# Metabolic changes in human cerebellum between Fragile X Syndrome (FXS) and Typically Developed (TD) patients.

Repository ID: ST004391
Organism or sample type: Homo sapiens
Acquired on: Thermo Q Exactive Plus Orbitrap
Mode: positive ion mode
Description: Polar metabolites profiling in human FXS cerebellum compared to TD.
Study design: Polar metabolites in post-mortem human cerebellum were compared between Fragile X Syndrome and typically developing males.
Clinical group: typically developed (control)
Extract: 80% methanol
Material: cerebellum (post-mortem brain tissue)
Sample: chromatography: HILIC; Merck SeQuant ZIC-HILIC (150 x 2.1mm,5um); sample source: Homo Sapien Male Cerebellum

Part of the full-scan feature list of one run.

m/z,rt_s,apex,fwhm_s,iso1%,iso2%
73.077,431,3.3e4,13,-,-
208.133,431,3.1e4,60,-,-
248.931,431,3.0e4,26,-,-
155.107,431,2.9e4,36,-,-
102.055,431,2.7e4,17,-,-
199.133,431,2.4e4,25,-,-
213.123,433,1.7e5,13,-,-
116.962,433,5.8e4,23,-,-
137.946,433,5.1e4,15,-,-
202.107,433,4.7e4,108,-,-
758.221,433,4.5e4,63,-,-
142.086,433,4.4e4,58,-,-
114.980,433,3.1e4,29,-,-
418.379,433,2.9e4,42,-,-
229.118,433,2.7e4,25,-,-
385.128,434,2.0e5,12,22,-
207.098,434,5.0e4,20,-,-
228.123,434,4.6e4,16,-,-
241.180,434,4.4e4,95,-,-
150.027,434,4.2e4,60,-,-
156.978,434,3.6e4,17,-,-
186.160,434,3.5e4,51,-,-
78.956,434,3.3e4,34,-,-
156.102,434,3.0e4,54,-,-
219.027,434,3.0e4,19,-,-
419.097,434,2.9e4,20,-,-
304.175,434,2.8e4,26,-,-
128.954,436,1.4e5,29,-,-
157.994,436,1.0e5,42,-,-
144.102,436,9.8e4,15,-,-
160.901,436,4.9e4,29,-,-
201.976,436,4.4e4,13,-,-
225.196,436,3.5e4,39,-,-
154.923,436,2.6e4,16,-,-
300.195,436,2.5e4,12,-,-
129.066,437,1.1e5,13,-,-
243.109,437,6.4e4,19,-,-
129.055,437,5.4e4,58,-,-
215.158,437,5.4e4,50,-,-
186.149,437,3.4e4,37,-,-
123.079,437,3.3e4,44,-,-
759.221,437,3.2e4,35,-,-
272.258,437,3.0e4,38,-,-
87.045,437,2.9e4,9,-,-
226.180,437,2.8e4,29,-,-
760.218,437,2.6e4,28,-,-
212.999,437,2.5e4,6,-,-
277.089,438,7.0e4,12,-,-
175.108,438,4.2e4,12,-,-
188.035,438,3.9e4,7,-,-
149.027,438,3.8e4,10,-,-
91.095,438,3.6e4,61,-,-
89.073,438,2.6e4,13,-,-
334.172,438,2.5e4,12,-,-
188.092,438,2.4e4,16,-,-
274.187,440,1.0e5,13,-,-
171.157,440,2.5e4,25,-,-
133.101,440,2.2e4,29,-,-
140.996,440,2.1e4,12,-,-
132.150,440,2.1e4,26,-,-
160.116,440,1.9e4,13,-,-
217.993,440,1.8e4,10,-,-
159.986,441,3.6e4,13,-,-
242.043,441,3.5e4,9,-,-
84.064,441,1.7e4,7,-,-
134.081,443,5.9e4,9,-,-
230.248,443,3.5e4,22,-,-
206.083,443,2.3e4,34,-,-
183.102,443,2.0e4,25,-,-
101.108,444,1.3e5,70,-,-
124.041,444,2.8e4,9,-,-
156.007,444,2.8e4,12,-,-
138.091,444,2.6e4,34,-,-
246.181,446,9.2e4,12,-,-
174.087,446,5.8e4,12,-,-
218.973,446,4.4e4,18,-,-
98.985,446,4.3e4,13,-,-
122.077,446,3.5e4,25,-,-
199.996,446,2.9e4,37,-,-
183.149,446,2.6e4,12,-,-
231.111,446,2.5e4,15,-,-
126.091,446,2.3e4,20,-,-
430.389,446,1.9e4,9,-,-
118.069,446,1.6e4,7,-,-
269.040,447,7.0e4,12,-,-
75.094,447,4.4e4,60,-,-
156.138,447,3.6e4,38,-,-
160.060,447,3.6e4,7,-,-
112.076,447,3.3e4,63,-,-
230.175,447,3.1e4,35,-,-
420.332,447,3.0e4,34,-,-
156.158,447,2.0e4,16,-,-
154.123,447,1.6e4,10,-,-
292.115,449,5.2e4,9,-,-
182.104,449,2.2e4,19,-,-
170.129,449,2.1e4,22,-,-
158.093,449,1.9e4,16,-,-
276.144,450,1.7e5,12,-,-
267.174,450,6.1e4,32,-,-
300.165,450,4.5e4,7,-,-
265.085,450,2.5e4,6,-,-
216.159,450,1.9e4,9,-,-
215.094,452,6.8e4,45,-,-
666.131,452,4.9e4,16,-,-
260.000,452,4.0e4,34,-,-
285.200,452,2.9e4,29,-,-
392.287,452,2.8e4,37,-,-
221.042,452,2.7e4,13,-,-
270.119,452,2.7e4,16,-,-
136.112,452,2.5e4,13,-,-
87.045,452,2.3e4,18,-,-
287.081,452,2.3e4,25,-,-
202.144,452,2.2e4,12,-,-
176.144,452,2.1e4,9,-,-
356.017,452,2.0e4,9,-,-
203.139,452,1.7e4,9,-,-
212.085,453,1.2e5,42,-,-
187.108,453,5.1e4,16,-,-
147.076,453,4.4e4,22,-,-
96.922,453,3.9e4,13,-,-
219.976,453,3.5e4,15,-,-
403.132,453,2.8e4,10,-,-
190.050,453,2.4e4,32,-,-
152.107,453,2.4e4,55,-,-
174.957,455,1.9e5,18,-,-
216.981,455,8.1e4,15,-,-
80.948,455,6.0e4,16,-,-
190.082,455,4.6e4,9,-,-
127.100,455,3.9e4,10,-,-
381.150,455,3.5e4,26,-,-
429.208,455,3.2e4,9,-,-
112.896,455,3.0e4,12,-,-
193.122,455,2.9e4,34,-,-
125.082,455,2.7e4,26,-,-
124.076,455,2.6e4,16,-,-
218.102,455,2.4e4,7,-,-
180.138,455,1.9e4,19,-,-
212.106,456,8.5e4,35,-,-
124.087,456,5.4e4,29,-,-
91.123,456,5.4e4,12,-,-
175.955,456,5.4e4,16,-,-
220.064,456,3.5e4,9,-,-
274.982,456,3.4e4,12,-,-
214.180,456,3.2e4,37,-,-
168.123,456,2.7e4,26,-,-
218.978,456,2.6e4,13,-,-
164.136,456,2.4e4,29,-,-
832.240,456,2.3e4,16,-,-
83.050,456,2.2e4,19,-,-
215.983,458,1.7e5,18,-,-
212.085,458,9.6e4,34,-,-
176.953,458,7.4e4,18,-,-
178.949,458,3.4e4,18,-,-
236.113,458,3.1e4,12,-,-
192.958,458,3.1e4,9,-,-
216.123,458,2.7e4,31,-,-
292.036,458,2.6e4,13,-,-
338.004,458,2.5e4,9,-,-
93.041,458,2.5e4,34,-,-
87.056,458,2.2e4,20,-,-
217.979,459,1.0e5,18,-,-
150.113,459,4.0e4,31,-,-
140.082,459,3.6e4,57,-,-
192.087,459,3.3e4,9,-,-
176.128,459,2.4e4,12,-,-
100.040,459,2.2e4,10,-,-
246.134,459,2.1e4,13,-,-
294.227,459,2.0e4,18,-,-
126.066,459,2.0e4,6,-,-
248.113,460,1.1e5,9,-,-
230.186,460,5.1e4,13,-,-
241.130,460,3.8e4,12,-,-
122.086,460,3.1e4,13,-,-
211.169,460,2.7e4,19,-,-
141.102,460,2.6e4,22,-,-
666.468,460,2.0e4,13,-,-
233.063,462,1.8e5,18,-,-
163.071,462,7.0e4,19,-,-
74.099,462,6.9e4,19,-,-
337.160,462,6.2e4,12,-,-
234.108,462,4.9e4,23,-,-
340.267,462,4.1e4,63,-,-
204.098,462,4.1e4,20,-,-
249.037,462,3.7e4,10,-,-
155.118,462,3.1e4,37,-,-
180.102,462,2.9e4,22,-,-
124.041,462,2.7e4,15,-,-
760.221,462,2.5e4,15,-,-
144.928,463,9.5e4,7,-,-
128.954,463,8.9e4,10,-,-
230.114,463,5.6e4,13,-,-
160.901,463,3.1e4,9,-,-
330.059,463,2.4e4,7,-,-
188.092,463,2.1e4,6,-,-
115.095,463,1.9e4,10,-,-
124.059,463,1.8e4,9,-,-
274.092,465,1.8e5,16,-,-
160.984,465,9.5e4,16,-,-
351.158,465,5.3e4,12,-,-
314.084,465,5.0e4,12,-,-
